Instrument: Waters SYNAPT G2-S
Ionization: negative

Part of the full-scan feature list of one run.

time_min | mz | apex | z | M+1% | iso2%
9.82 | 678.701 | 3.4e2 | - | - | -
9.82 | 392.871 | 3.2e2 | - | - | -
9.82 | 814.680 | 3.2e2 | - | - | -
9.82 | 634.717 | 3.2e2 | - | - | -
9.82 | 506.772 | 2.0e2 | - | - | -
9.88 | 322.889 | 8.6e2 | - | - | -
9.88 | 448.813 | 5.8e2 | - | - | -
9.88 | 610.805 | 4.4e2 | - | - | -
9.88 | 768.691 | 4.3e2 | - | - | -
9.88 | 380.830 | 3.4e2 | - | - | -
9.88 | 718.676 | 3.2e2 | - | - | -
9.88 | 172.990 | 3.2e2 | - | - | -
9.88 | 115.949 | 3.0e2 | - | - | -
9.88 | 764.660 | 3.0e2 | - | - | -
9.88 | 564.735 | 3.0e2 | - | - | -
9.96 | 620.834 | 1.0e3 | - | - | -
9.96 | 794.687 | 6.7e2 | - | - | -
9.96 | 146.922 | 6.7e2 | - | - | -
9.96 | 742.680 | 6.5e2 | - | - | -
9.96 | 296.868 | 5.9e2 | - | - | -
9.96 | 408.845 | 4.6e2 | - | - | -
9.96 | 334.914 | 4.2e2 | - | - | -
9.96 | 844.609 | 4.1e2 | - | - | -
9.96 | 838.656 | 3.6e2 | - | - | -
9.96 | 842.606 | 3.1e2 | - | - | -
9.96 | 630.776 | 3.1e2 | - | - | -
9.96 | 317.946 | 2.9e2 | - | - | -
9.96 | 173.925 | 2.4e2 | - | - | -
10.01 | 145.923 | 9.5e2 | - | - | -
10.01 | 642.750 | 8.6e2 | - | - | -
10.01 | 590.735 | 5.0e2 | - | - | -
10.01 | 758.653 | 5.0e2 | - | - | -
10.01 | 249.961 | 4.9e2 | - | - | -
10.01 | 768.668 | 4.9e2 | - | - | -
10.01 | 135.894 | 4.7e2 | - | - | -
10.01 | 574.762 | 3.9e2 | - | - | -
10.01 | 102.933 | 3.7e2 | - | - | -
10.01 | 848.622 | 3.2e2 | - | - | -
10.01 | 786.661 | 3.0e2 | - | - | -
10.01 | 601.764 | 2.7e2 | - | - | -
